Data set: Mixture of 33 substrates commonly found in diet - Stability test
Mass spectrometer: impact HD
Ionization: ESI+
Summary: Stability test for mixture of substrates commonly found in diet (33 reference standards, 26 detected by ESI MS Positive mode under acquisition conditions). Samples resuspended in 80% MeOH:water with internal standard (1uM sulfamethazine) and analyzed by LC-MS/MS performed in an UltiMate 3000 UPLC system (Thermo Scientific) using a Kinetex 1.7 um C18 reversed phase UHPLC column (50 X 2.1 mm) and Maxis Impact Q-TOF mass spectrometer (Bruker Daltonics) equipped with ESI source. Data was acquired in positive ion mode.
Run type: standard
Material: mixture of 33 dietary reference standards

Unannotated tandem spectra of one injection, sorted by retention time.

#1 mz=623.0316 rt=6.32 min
strong (>30%): 540.0057 623.0319
medium (5-30%): 331.9527 351.9595 393.9707 413.9782 415.9727 455.9869 457.9802 475.9947 477.9898 541.0103 558.0168
weak (<5%): 289.9446 291.9384

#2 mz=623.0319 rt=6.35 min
strong (>30%): 477.9901 540.0055 623.0317
medium (5-30%): 289.9422 331.9550 351.9597 353.9562 393.9711 413.9770 415.9737 455.9896 475.9942 541.0078 558.0173
weak (<5%): 290.9276 349.9676 457.9857

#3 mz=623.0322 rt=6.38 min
strong (>30%): 477.9894 540.0063 558.0153 623.0315
medium (5-30%): 289.9439 331.9543 351.9615 353.9571 393.9705 413.9778 415.9729 455.9873 457.9868 475.9946 541.0085
weak (<5%): 290.9277 291.9399

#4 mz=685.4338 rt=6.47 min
strong (>30%): 685.4391
medium (5-30%): 622.0256
weak (<5%): 216.9896 313.1676

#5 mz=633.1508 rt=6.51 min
strong (>30%): 633.1500
medium (5-30%): 223.0640 224.0673 225.0635 285.0133 299.0613 300.0649 301.0599 355.0701 356.0721 357.0694 358.0709 361.0252
weak (<5%): 227.0365 286.0085 359.0309 373.1000 431.0855

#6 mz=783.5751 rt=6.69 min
strong (>30%): 393.2986 413.2670
medium (5-30%): 301.1422 394.3017 414.2704

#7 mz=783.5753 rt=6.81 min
strong (>30%): 393.2993 413.2684
medium (5-30%): 118.0884 118.1253 184.0717 365.1984 394.3008 414.2693 495.2610 519.2622 551.3338 607.3987 663.4588

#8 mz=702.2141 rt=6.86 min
strong (>30%): 223.0644 285.0106 299.0627 355.0696 356.0710 359.0284 371.1023
medium (5-30%): 167.0564 225.0470 281.0523 297.0831 301.0608 357.0702 360.0290 372.1037 373.0866 429.0893 430.0954

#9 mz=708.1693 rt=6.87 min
strong (>30%): 708.1680
medium (5-30%): 223.0644 227.0482 285.0151 299.0594 301.0590 355.0723 356.0751 357.0739 358.0716 359.0328 360.0341 361.0253 374.0988
weak (<5%): 154.0862 287.0139 300.0617 302.0558

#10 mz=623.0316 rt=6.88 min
strong (>30%): 477.9890 540.0056 558.0172 623.0315
medium (5-30%): 331.9543 351.9622 353.9576 393.9723 413.9776 415.9740 455.9873 457.9814 475.9945 541.0091
weak (<5%): 289.9455 333.9490 373.9612 478.9911

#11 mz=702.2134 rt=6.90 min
strong (>30%): 223.0652 299.0634 355.0718 356.0712 359.0306 371.1065
medium (5-30%): 149.0434 167.0553 225.0428 226.0435 281.0536 285.0115 297.0824 300.0634 341.0176 357.0703 360.0321 429.0909

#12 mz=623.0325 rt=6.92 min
strong (>30%): 477.9906 540.0065 558.0180 623.0323
medium (5-30%): 289.9433 331.9546 351.9605 393.9712 413.9780 415.9712 455.9885 475.9934 541.0086
weak (<5%): 291.9396 353.9543 457.9816 478.9869 559.0204

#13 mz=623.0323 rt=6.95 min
strong (>30%): 477.9904 540.0060 623.0330
medium (5-30%): 331.9556 351.9620 393.9712 413.9767 415.9739 455.9868 475.9937 541.0098 558.0162
weak (<5%): 373.9645 457.9851 478.9891

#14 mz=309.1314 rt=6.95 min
strong (>30%): 73.0280 95.0884 102.0933 132.1018 178.9488 309.1304

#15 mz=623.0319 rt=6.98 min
strong (>30%): 477.9899 540.0057 558.0163 623.0328
medium (5-30%): 287.9485 289.9450 331.9555 351.9589 393.9721 413.9767 415.9725 455.9863 457.9839 475.9937 541.0048
weak (<5%): 353.9557 373.9689 478.9804

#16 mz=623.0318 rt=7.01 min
strong (>30%): 477.9889 540.0052 558.0179 623.0319
medium (5-30%): 289.9439 331.9549 351.9613 353.9563 393.9738 413.9763 415.9742 455.9876 475.9950 478.9882 541.0045
weak (<5%): 333.9509 457.9841

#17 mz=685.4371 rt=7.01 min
strong (>30%): 685.4350
weak (<5%): 225.0465

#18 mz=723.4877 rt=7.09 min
strong (>30%): 495.2689 551.3270 607.3916 663.4528 685.4363
medium (5-30%): 439.2057 496.2730 552.3303 587.5470 608.3916 664.4542 686.4374
weak (<5%): 440.2059 497.2838 609.3939 665.4564 687.4378 721.3984

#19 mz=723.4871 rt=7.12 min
strong (>30%): 495.2667 551.3273 607.3895 663.4590 685.4374 686.4359
medium (5-30%): 439.2057 496.2746 552.3336 608.3922 664.4562 687.4459
weak (<5%): 123.0435 497.2649 553.3309 609.3919 665.4566 720.4954

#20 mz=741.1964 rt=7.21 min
strong (>30%): 167.0562 299.0631 359.0288 551.3275 607.3936
medium (5-30%): 149.0461 225.0435 239.0959 285.0093 300.0633 301.0600 355.0701 360.0315 415.0369 495.2622 552.3360 663.4520 664.4633

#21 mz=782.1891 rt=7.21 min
strong (>30%): 357.0692 782.1849
medium (5-30%): 118.1216 287.0090 299.0623 300.0611 301.0639 355.0699 356.0754 358.0691 359.0321 359.0637 360.0330 361.0267 432.0900 495.2687 551.3284 607.3899

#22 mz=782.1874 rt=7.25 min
strong (>30%): 301.0630 357.0689 551.3299 607.3873 782.1860
medium (5-30%): 118.1226 124.0887 167.0558 299.0626 355.0710 356.0714 358.0704 361.0315 495.2649 552.3213 608.3956 663.4523 664.4578

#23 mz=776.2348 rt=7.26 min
strong (>30%): 223.0640 299.0630 355.0710 359.0307
medium (5-30%): 167.0571 224.0646 225.0450 281.0516 285.0118 300.0598 356.0704 357.0685 360.0284 371.1021 372.1026 373.0931 429.0907 607.3940

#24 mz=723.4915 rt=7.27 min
strong (>30%): 495.2647 551.3308 607.3936 663.4534 685.4378 686.4392
medium (5-30%): 496.2697 552.3326 608.3947 609.3955 664.4572
weak (<5%): 439.2017 665.4573 687.4365 721.3676

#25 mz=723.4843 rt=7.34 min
strong (>30%): 551.3300 607.3911 685.4374 686.4382
medium (5-30%): 495.2653 496.2701 552.3322 608.3936 663.4507 664.4540
weak (<5%): 439.2019 665.4638 687.4448

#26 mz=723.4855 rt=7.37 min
strong (>30%): 551.3308 685.4364 686.4406
medium (5-30%): 495.2662 496.2705 552.3307 607.3914 608.3958 663.4559 664.4572 687.4421
weak (<5%): 439.2063 665.4562

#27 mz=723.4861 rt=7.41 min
strong (>30%): 495.2664 607.3905 685.4364 686.4387
medium (5-30%): 496.2672 551.3287 552.3337 608.3947 663.4545 664.4579 687.4372
weak (<5%): 609.3981

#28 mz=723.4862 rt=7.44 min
strong (>30%): 685.4347 686.4405
medium (5-30%): 495.2668 496.2699 551.3286 552.3301 607.3917 608.3932 663.4528 664.4570
weak (<5%): 439.2057 687.4471

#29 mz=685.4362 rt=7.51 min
strong (>30%): 685.4353
weak (<5%): 459.9232

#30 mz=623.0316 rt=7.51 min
strong (>30%): 540.0064 558.0172 623.0328
medium (5-30%): 331.9547 393.9709 413.9798 415.9727 455.9884 457.9841 475.9921 477.9891 541.0088
weak (<5%): 287.9481 289.9497 333.9496 351.9633 353.9568 478.9830

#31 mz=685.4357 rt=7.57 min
strong (>30%): 685.4354
weak (<5%): 569.3239

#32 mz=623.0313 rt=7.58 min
strong (>30%): 540.0047 623.0320
medium (5-30%): 331.9538 393.9702 413.9776 415.9728 455.9887 475.9934 477.9903 541.0103 558.0150
weak (<5%): 291.9403 351.9624 373.9618 494.0035

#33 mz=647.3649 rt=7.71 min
strong (>30%): 647.3649
weak (<5%): 608.4118 609.4202 645.5118

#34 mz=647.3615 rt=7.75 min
strong (>30%): 647.3665
medium (5-30%): 559.5025 608.4305 609.4230 645.5326
weak (<5%): 196.9928 560.5131 585.5290

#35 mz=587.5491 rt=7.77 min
strong (>30%): 587.5485
medium (5-30%): 474.3145
weak (<5%): 318.9242 530.3787 547.9056 565.9063 566.9185 579.9243 585.4536

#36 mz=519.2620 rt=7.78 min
strong (>30%): 519.2635
medium (5-30%): 107.9692 517.3317 517.3804
weak (<5%): 337.1035

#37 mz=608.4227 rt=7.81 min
strong (>30%): 608.4214
weak (<5%): 196.9947 218.1059 251.0873 279.1613 310.3077 316.9281 320.2538 324.2961 331.9303 521.2686 580.9327 606.4480

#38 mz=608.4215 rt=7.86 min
strong (>30%): 608.4232
medium (5-30%): 107.9674 605.4566
weak (<5%): 191.0604 409.2129 579.9336

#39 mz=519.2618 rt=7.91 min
strong (>30%): 519.2610
medium (5-30%): 517.3666
weak (<5%): 107.9696 123.0450 211.0879 237.1141

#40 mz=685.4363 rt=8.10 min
strong (>30%): 685.4360

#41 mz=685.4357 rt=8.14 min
strong (>30%): 685.4358

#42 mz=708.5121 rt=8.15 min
strong (>30%): 495.2668 551.3290 552.3342 607.3926 608.3929 663.4543
medium (5-30%): 196.9962 439.2011 496.2679 609.3925 664.4577 665.4542
weak (<5%): 497.2633 553.3348 687.4708 705.4192

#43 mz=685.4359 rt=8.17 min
strong (>30%): 685.4358

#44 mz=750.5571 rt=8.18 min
strong (>30%): 86.0982 88.1136 607.3902
medium (5-30%): 84.0841 89.1168 495.2666 496.2717 551.3275 552.3350 608.3909 663.4521 664.4587 685.4383
weak (<5%): 94.0643 221.1164 439.2140 748.5689

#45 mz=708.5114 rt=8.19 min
strong (>30%): 495.2680 551.3273 607.3920 608.3917 663.4558
medium (5-30%): 196.9925 439.2028 496.2694 552.3333 553.3376 609.4050 664.4588 665.4543 708.5029
weak (<5%): 241.0967 440.2136 687.4730

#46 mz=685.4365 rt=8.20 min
strong (>30%): 685.4365

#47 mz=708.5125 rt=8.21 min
strong (>30%): 495.2657 551.3290 607.3906 608.3932 663.4547 664.4594
medium (5-30%): 439.2117 496.2750 552.3320 553.3344 609.3984 665.4605 687.4796
weak (<5%): 137.0620 237.1075 247.1319 440.2104 497.2698

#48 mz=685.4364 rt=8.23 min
strong (>30%): 685.4363

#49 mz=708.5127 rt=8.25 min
strong (>30%): 495.2674 496.2743 551.3304 552.3351 607.3956 608.3953 663.4554 664.4604
medium (5-30%): 439.2095 440.2100 497.2723 609.3984 665.4611 687.4661 688.4806
weak (<5%): 197.0788 553.3368

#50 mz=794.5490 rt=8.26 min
strong (>30%): 132.1030 495.2661 551.3283 607.3908 608.3951 663.4543 664.4575
medium (5-30%): 130.1613 132.1387 439.2027 496.2690 552.3341 553.3345 609.4019 665.4570
weak (<5%): 86.0982 87.1001 497.2743

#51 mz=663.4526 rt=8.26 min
strong (>30%): 495.2657 551.3284 607.3911
medium (5-30%): 383.1364 439.2034 440.2107 496.2679 552.3311 608.3946 663.4544
weak (<5%): 497.2724 553.3331 609.3987

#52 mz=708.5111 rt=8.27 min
strong (>30%): 495.2660 551.3292 552.3318 607.3893 608.3959 663.4547 664.4594
medium (5-30%): 439.2079 496.2703 553.3315 609.3945 665.4549 687.4794
weak (<5%): 196.9980 383.1391 440.2146 497.2709 708.5073

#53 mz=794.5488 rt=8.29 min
strong (>30%): 132.1024 495.2651 551.3298 552.3320 607.3916 608.3949 663.4529 664.4581
medium (5-30%): 86.0986 130.1613 132.1393 439.2069 496.2720 553.3307 609.3992 665.4613
weak (<5%): 497.2708

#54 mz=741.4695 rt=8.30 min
strong (>30%): 495.2664 551.3280 552.3318 607.3917 608.3919 663.4560
medium (5-30%): 80.0506 439.2055 496.2679 609.3961 664.4561 665.4559 685.4407 686.4366
weak (<5%): 83.0621 440.2083 497.2766 553.3339

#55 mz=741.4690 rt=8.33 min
strong (>30%): 495.2667 551.3292 552.3344 607.3934 608.3953 663.4577 664.4598
medium (5-30%): 80.0513 439.2059 496.2707 553.3383 609.3931 665.4632 685.4359 686.4397
weak (<5%): 76.0769 440.2054 497.2694

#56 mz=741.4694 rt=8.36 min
strong (>30%): 495.2655 551.3294 552.3336 607.3917 608.3954 663.4541 664.4591
medium (5-30%): 80.0527 83.0619 439.2023 496.2737 497.2723 553.3368 609.3952 665.4619 685.4384 686.4420
weak (<5%): 76.0772

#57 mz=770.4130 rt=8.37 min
strong (>30%): 685.4356 686.4391
medium (5-30%): 687.4406
weak (<5%): 108.0834 110.0627

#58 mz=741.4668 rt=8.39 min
strong (>30%): 495.2675 551.3291 552.3356 607.3915 608.3958 663.4572 664.4570 685.4377
medium (5-30%): 76.0776 80.0516 84.0812 439.2030 496.2713 553.3361 609.4078 665.4548 686.4534
weak (<5%): 551.2623

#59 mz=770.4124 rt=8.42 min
strong (>30%): 685.4360 686.4408
medium (5-30%): 108.0821 687.4387
weak (<5%): 104.1088

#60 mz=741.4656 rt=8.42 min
strong (>30%): 495.2640 551.3294 607.3897 608.3947 663.4526
medium (5-30%): 76.0781 80.0514 197.0772 439.2095 496.2751 552.3326 553.3340 609.3922 664.4532 685.4348 686.4404
weak (<5%): 440.1992 665.4694

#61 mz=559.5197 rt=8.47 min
strong (>30%): 559.5176
weak (<5%): 523.0583

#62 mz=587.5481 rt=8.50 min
strong (>30%): 587.5461
medium (5-30%): 543.9012 558.0223 565.9113 579.9303 585.5243
weak (<5%): 193.0751 543.2816 580.9362

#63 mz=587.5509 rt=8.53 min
strong (>30%): 587.5480
medium (5-30%): 196.9956 253.1017 584.5079 585.5256
weak (<5%): 237.1138 332.9304 565.9245 579.9423 580.9245

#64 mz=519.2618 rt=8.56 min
strong (>30%): 519.2626
medium (5-30%): 517.3683
weak (<5%): 89.1233 123.0411

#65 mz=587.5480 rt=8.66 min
strong (>30%): 587.5496
medium (5-30%): 237.1106 561.9251 565.9191 579.9277 585.5294
weak (<5%): 177.1278 193.0839 318.9190 361.9436 580.9246 582.9172

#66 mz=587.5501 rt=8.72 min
strong (>30%): 587.5472
medium (5-30%): 547.8961 565.9081 579.9213 585.5308
weak (<5%): 196.9938 223.0989 329.1579 543.9053 581.9288

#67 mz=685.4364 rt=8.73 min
strong (>30%): 685.4355

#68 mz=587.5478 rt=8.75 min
strong (>30%): 587.5479
medium (5-30%): 223.0914 565.9041 585.5373
weak (<5%): 123.0406 197.0812 271.1206 310.3163 318.9194 327.1403 331.9279 355.9323 547.9077 566.9121 579.9271 581.9257 585.4738

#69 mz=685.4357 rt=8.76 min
strong (>30%): 685.4352

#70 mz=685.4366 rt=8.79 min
strong (>30%): 685.4362

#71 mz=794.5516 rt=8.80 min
strong (>30%): 132.1026 132.1396 495.2650 551.3314 607.3929 608.3971 663.4543 664.4595
medium (5-30%): 86.0988 130.1611 196.9951 439.2035 496.2706 552.3313 553.3337 609.4040 665.4557
weak (<5%): 130.1258

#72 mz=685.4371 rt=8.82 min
strong (>30%): 685.4365

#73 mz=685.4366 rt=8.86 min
strong (>30%): 685.4359

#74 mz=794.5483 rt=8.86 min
strong (>30%): 551.3265 552.3314 607.3930 608.3959 663.4575 664.4637
medium (5-30%): 86.0987 130.1585 132.1014 132.1399 196.9956 439.2125 495.2662 496.2742 609.3983 665.4559
weak (<5%): 363.1682 666.4678
